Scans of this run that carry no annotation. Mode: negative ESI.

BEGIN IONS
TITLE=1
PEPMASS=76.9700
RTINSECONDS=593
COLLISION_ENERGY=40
59.9671 2
59.9851 2
61.9639 1
76.9700 100
END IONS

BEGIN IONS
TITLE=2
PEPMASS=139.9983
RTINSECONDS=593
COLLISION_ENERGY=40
78.9590 100
END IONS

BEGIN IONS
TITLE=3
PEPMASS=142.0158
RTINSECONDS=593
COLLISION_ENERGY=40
78.9591 36
80.9632 100
97.9310 6
142.0155 6
END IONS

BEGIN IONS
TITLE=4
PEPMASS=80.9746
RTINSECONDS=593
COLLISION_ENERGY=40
62.9639 6
78.9590 100
80.9746 96
END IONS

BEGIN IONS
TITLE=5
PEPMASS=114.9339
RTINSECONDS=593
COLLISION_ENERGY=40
52.0228 3
71.0136 5
71.0501 18
97.9311 21
114.9341 100
END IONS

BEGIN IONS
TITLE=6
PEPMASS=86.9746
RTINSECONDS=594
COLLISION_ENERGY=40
60.2885 4
73.7443 4
78.9589 100
81.7032 5
END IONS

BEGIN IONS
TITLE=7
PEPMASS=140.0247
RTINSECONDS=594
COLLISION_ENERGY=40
78.9589 100
END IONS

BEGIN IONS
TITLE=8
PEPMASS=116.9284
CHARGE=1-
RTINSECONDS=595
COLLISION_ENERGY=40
74.0246 6
74.0327 5
100.9257 100
END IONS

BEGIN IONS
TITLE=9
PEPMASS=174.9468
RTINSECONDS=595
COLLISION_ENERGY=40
78.9589 52
156.9460 100
END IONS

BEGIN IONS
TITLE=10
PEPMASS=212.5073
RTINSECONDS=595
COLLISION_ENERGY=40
61.0856 3
78.9590 100
96.9695 9
98.9557 3
116.0741 3
134.0472 10
153.8573 3
163.1042 3
206.8272 3
END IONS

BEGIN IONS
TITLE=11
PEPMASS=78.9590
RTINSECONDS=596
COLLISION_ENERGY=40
78.9590 100
END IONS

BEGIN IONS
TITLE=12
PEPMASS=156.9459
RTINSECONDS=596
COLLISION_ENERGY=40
78.9590 100
156.9461 86
END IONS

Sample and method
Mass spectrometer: Thermo Q Exactive HF-X Orbitrap
This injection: run type: pooled QC; method: data-dependent MS/MS, negative mode; material: Brain; chromatography: HILIC; SeQuant ZIC- pHILIC (150 x 2.1mm,5um)
Title: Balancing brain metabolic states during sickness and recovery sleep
